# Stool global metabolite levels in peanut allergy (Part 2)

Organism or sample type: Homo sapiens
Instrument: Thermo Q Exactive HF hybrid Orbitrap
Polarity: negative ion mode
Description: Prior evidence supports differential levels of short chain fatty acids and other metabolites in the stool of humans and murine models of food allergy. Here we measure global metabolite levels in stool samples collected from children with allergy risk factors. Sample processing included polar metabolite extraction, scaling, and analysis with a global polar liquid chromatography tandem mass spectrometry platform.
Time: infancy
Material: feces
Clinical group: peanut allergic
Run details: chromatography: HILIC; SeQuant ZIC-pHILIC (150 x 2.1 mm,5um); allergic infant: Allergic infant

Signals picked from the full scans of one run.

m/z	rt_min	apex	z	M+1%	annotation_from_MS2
232.059	3.55	5.3e6	2	17
290.136	3.55	5.2e6	2	35
254.072	3.55	2.1e6	2	25
242.107	3.55	2.0e6	2	23
226.978	3.55	1.7e6	-	-
240.075	3.55	1.7e6	2	27
229.155	3.55	1.6e6	-	-
186.113	3.55	1.6e6	-	-
115.075	3.55	1.5e6	-	-
164.113	3.55	1.3e6	-	-
317.151	3.55	9.8e5	-	-
129.055	3.55	9.5e5	-	-
343.212	3.55	8.3e5	-	-
345.228	3.55	7.2e5	-	-
241.099	3.55	6.9e5	-	-
330.203	3.55	5.7e5	-	-
421.260	3.55	5.6e5	-	-
300.193	3.55	5.2e5	-	-
199.088	3.55	5.0e5	-	-
303.153	3.55	4.7e5	-	-
233.057	3.55	4.6e5	-	-
201.113	3.55	4.4e5	-	-
249.080	3.55	4.4e5	-	-
283.155	3.55	4.3e5	-	-
302.145	3.55	4.1e5	-	-
437.327	3.55	3.9e5	-	-
221.083	3.55	3.8e5	-	-
273.171	3.55	3.7e5	-	-
289.128	3.55	3.7e5	-	-
453.286	3.55	3.7e5	-	-
303.218	3.55	3.6e5	-	-
565.323	3.55	3.6e5	-	-
415.143	3.55	3.4e5	-	-
391.140	3.55	3.2e5	-	-
157.086	3.55	3.2e5	-	-
345.137	3.55	3.1e5	-	-
243.115	3.58	3.4e6	2	25
112.963	3.58	3.3e6	-	-
206.082	3.58	2.0e6	1	10
815.568	3.58	1.1e6	1	54
235.051	3.58	8.7e5	2	26
235.181	3.58	8.5e5	-	-
204.069	3.58	6.4e5	-	-
423.275	3.58	5.3e5	-	-
198.080	3.58	5.2e5	-	-
407.129	3.58	4.5e5	-	-
503.337	3.58	3.9e5	1	20
297.125	3.58	3.5e5	-	-
202.128	3.58	3.2e5	-	-
517.316	3.58	3.1e5	-	-
113.006	3.62	3.2e6	-	-
127.101	3.62	1.3e6	-	-
369.119	3.62	8.3e5	1	20
467.337	3.62	3.1e5	-	-
367.103	3.65	5.8e6	1	13
172.097	3.65	2.5e6	-	-
112.962	3.65	2.2e6	-	-
146.024	3.65	2.0e6	1	7
127.075	3.68	1.3e8	1	8
273.077	3.68	3.3e5	-	-
131.098	3.71	3.3e5	-	-
127.101	3.73	1.6e6	1	8
187.061	3.73	3.4e5	-	-
437.124	3.75	3.0e5	1	32
165.055	3.78	1.9e7	1	6
127.102	3.78	1.3e6	-	-
299.150	3.78	6.0e5	1	20
129.080	3.78	3.3e5	-	-
131.070	3.79	2.8e7	1	4
127.050	3.79	1.5e6	-	-
361.129	3.79	1.0e6	1	24	C19H21O7-
131.043	3.82	3.3e5	-	-
121.029	3.84	2.5e6	1	5
150.001	3.87	5.2e6	1	3
127.050	3.94	1.1e6	1	7
165.978	3.96	1.4e7	1	5
150.055	3.96	1.1e6	1	7
235.061	3.98	3.6e5	1	19
91.021	4.01	3.1e6	-	-
127.102	4.01	1.2e6	1	7
127.049	4.01	7.4e5	-	-
127.101	4.03	8.2e5	1	9
109.028	4.18	3.8e6	1	2
190.054	4.18	2.9e6	1	4
91.054	4.18	1.8e6	-	-
188.986	4.18	6.3e5	1	6
371.077	4.18	3.5e5	1	20
158.082	4.22	3.1e5	-	-
135.044	4.24	3.1e6	1	4
144.975	4.24	3.8e5	-	-
101.060	4.31	8.5e6	-	-
147.065	4.31	4.5e6	1	3
161.081	4.33	2.2e6	-	-
138.019	4.33	1.9e6	1	4
127.051	4.38	3.4e5	-	-
188.092	4.46	3.9e5	-	-
93.034	4.46	3.2e5	-	-
149.027	4.48	5.0e6	1	3
121.029	4.48	9.5e5	-	-
275.093	4.50	1.9e6	1	9
